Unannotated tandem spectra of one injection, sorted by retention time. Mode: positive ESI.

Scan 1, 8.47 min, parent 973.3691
665.258 999
666.263 486
827.302 328
973.370 193
667.273 131
811.298 114
812.325 83
828.315 76
829.338 55
827.448 48
666.463 46
664.263 44
829.435 39
147.081 35
811.463 35
901.911 35
71.051 33

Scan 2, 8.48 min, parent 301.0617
286.048 999
287.065 303
95.080 202

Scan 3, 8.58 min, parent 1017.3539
709.251 999
710.247 474
871.299 256
872.295 150
855.315 117
872.418 90
856.324 85
649.250 77
711.247 77
707.440 72
990.672 71
819.275 67
707.249 62
873.264 60
873.399 54
649.323 51
691.274 49

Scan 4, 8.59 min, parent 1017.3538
709.245 999
710.247 430
871.302 257
1017.366 170
855.305 160
872.300 136
711.264 108
856.293 98
871.547 53
856.408 48
855.424 47
871.485 46
1010.923 46
712.234 46
711.183 41
691.225 36
649.257 35
710.452 35

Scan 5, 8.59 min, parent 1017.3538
709.248 999
710.260 345
871.307 282
1017.349 160
711.247 131
855.295 123
872.316 75
856.324 49
707.229 40
710.466 40
207.074 38
871.552 38
855.495 34
857.338 34
698.669 33
872.466 33
649.232 31
873.282 31
873.455 31
691.358 30
650.218 29

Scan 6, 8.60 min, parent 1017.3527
709.248 999
710.252 253
1017.356 177
871.299 151
871.385 105
855.305 94
872.279 87
711.250 75
856.307 44
459.150 40
709.467 36
707.207 32
503.100 30
567.260 30
873.318 30
710.428 29
871.505 28
649.275 24

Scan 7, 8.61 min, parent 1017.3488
709.247 999
710.250 473
710.319 225
1017.349 217
871.294 201
855.302 143
872.323 133
856.313 69
711.257 59
855.460 59
873.305 53
709.447 51
85.028 46
691.254 41
708.332 33

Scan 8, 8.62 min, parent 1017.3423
709.249 999
710.248 579
871.294 270
1017.353 206
872.298 169
855.305 102
711.227 89
707.204 84
871.491 66
711.281 63
872.466 57
710.422 55
297.145 51
873.317 51
819.320 46
856.328 46
709.536 45
147.066 43
522.183 43
531.234 41
708.222 41

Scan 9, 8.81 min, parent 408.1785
155.069 999
169.086 223
187.095 145
187.064 142
156.068 127
109.029 109
145.052 97
173.078 80
188.095 67
97.025 64
127.036 61
85.114 59
136.079 56
85.025 55
81.043 54

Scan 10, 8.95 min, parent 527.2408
347.183 999
348.183 217
365.200 100
437.525 50
183.169 42

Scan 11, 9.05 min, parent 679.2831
177.054 999
167.035 820
291.087 776
309.097 361
97.028 321
191.142 229
292.087 221
245.071 134
209.156 129
178.058 117
168.042 108
339.115 75
133.111 65
310.084 64
293.121 58
98.029 57
137.089 54
195.072 54
253.199 53

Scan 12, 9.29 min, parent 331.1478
183.028 999
217.049 383
331.146 288
177.054 288
231.068 202
168.004 182
145.028 129
257.080 128
229.049 104
230.061 104
169.011 90
267.134 87
201.060 86
69.072 84
187.077 77
67.053 72
211.069 71
184.030 67
215.059 66
259.094 66
239.063 65
161.106 59

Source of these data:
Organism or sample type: Eremophila scaberula
Mass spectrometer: micrOTOF-Q II
This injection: setting: southwestern temperate; material: leaf extract; phylogenetic clade: h14
Dataset: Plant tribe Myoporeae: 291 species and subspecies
